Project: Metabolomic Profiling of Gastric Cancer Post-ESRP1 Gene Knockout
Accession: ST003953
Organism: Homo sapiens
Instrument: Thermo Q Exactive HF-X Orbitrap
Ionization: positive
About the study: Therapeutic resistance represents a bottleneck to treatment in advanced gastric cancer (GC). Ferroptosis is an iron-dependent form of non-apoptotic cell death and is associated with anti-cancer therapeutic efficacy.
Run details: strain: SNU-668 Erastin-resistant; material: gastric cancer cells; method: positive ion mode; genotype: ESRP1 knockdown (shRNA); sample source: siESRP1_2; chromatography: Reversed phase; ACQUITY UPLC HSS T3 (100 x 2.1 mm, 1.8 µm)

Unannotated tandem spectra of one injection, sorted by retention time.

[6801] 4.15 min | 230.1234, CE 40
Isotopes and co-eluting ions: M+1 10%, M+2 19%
86.9928 100
147.0490 90
105.0035 50
68.9831 45
128.0200 37
84.9600 25
110.0087 20

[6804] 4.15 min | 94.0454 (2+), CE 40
71.0295 100
62.0243 57
71.5302 18
72.0282 14
82.0141 10
62.5250 10
100.0246 7
63.0230 7
80.0347 3
82.5376 2

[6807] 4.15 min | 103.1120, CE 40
71.0295 100
100.0247 34
62.0243 30
82.0142 29
80.0349 7
58.0657 4
61.0846 4
101.0249 4
60.0810 4
77.0385 3
84.9602 3
95.0488 3

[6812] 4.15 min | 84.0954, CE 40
72.0283 100
63.0230 45
56.0502 5
81.0336 5
53.0027 3
56.0582 3
55.0548 2
54.0182 2

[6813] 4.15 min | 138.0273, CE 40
69.0340 100
115.0117 70
97.0016 34
111.0375 24

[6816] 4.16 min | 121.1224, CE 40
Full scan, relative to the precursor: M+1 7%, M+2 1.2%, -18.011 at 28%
93.0702 100
105.0702 95
65.0392 93
104.0580 86
91.0540 60
86.8699 52
103.0550 50
100.0660 46
54.0543 45

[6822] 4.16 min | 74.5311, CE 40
71.5302 100
72.0282 76
62.5248 37
63.0230 31
71.0296 18
57.0340 16
56.0499 16
56.9653 7
58.0292 6

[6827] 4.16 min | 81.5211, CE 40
71.0295 100
62.0243 53
79.0546 8

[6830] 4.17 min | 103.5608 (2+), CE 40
71.0295 100
62.0244 39
100.0245 32
82.0142 31
71.5304 16
72.0283 10
62.5249 7
101.0258 6
63.0229 6
60.0813 6
82.5376 6
58.0657 5
95.0496 5
102.0215 4
80.0358 4
77.0389 3
84.9596 3
61.0846 3
83.0152 3
80.5362 3
84.0114 3
204.8677 2

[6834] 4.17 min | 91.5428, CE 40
73.0473 100
82.0143 43
71.0295 29
65.0389 27
56.9654 9
84.0112 8
64.0907 5

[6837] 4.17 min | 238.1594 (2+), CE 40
238.1599 100
229.1546 31
229.6553 15
220.1488 11
96.0809 9
220.6512 7
192.9854 6
206.6439 5
215.6502 5
172.6146 5
230.1560 4
344.2135 4
89.0604 4
207.1452 3
221.1498 3
362.2283 3
69.0706 3
217.8929 2
60.4656 2
112.3093 2
64.2243 2
106.1661 2

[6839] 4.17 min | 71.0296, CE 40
71.0296 100
55.0548 46
62.0243 42
57.0579 11
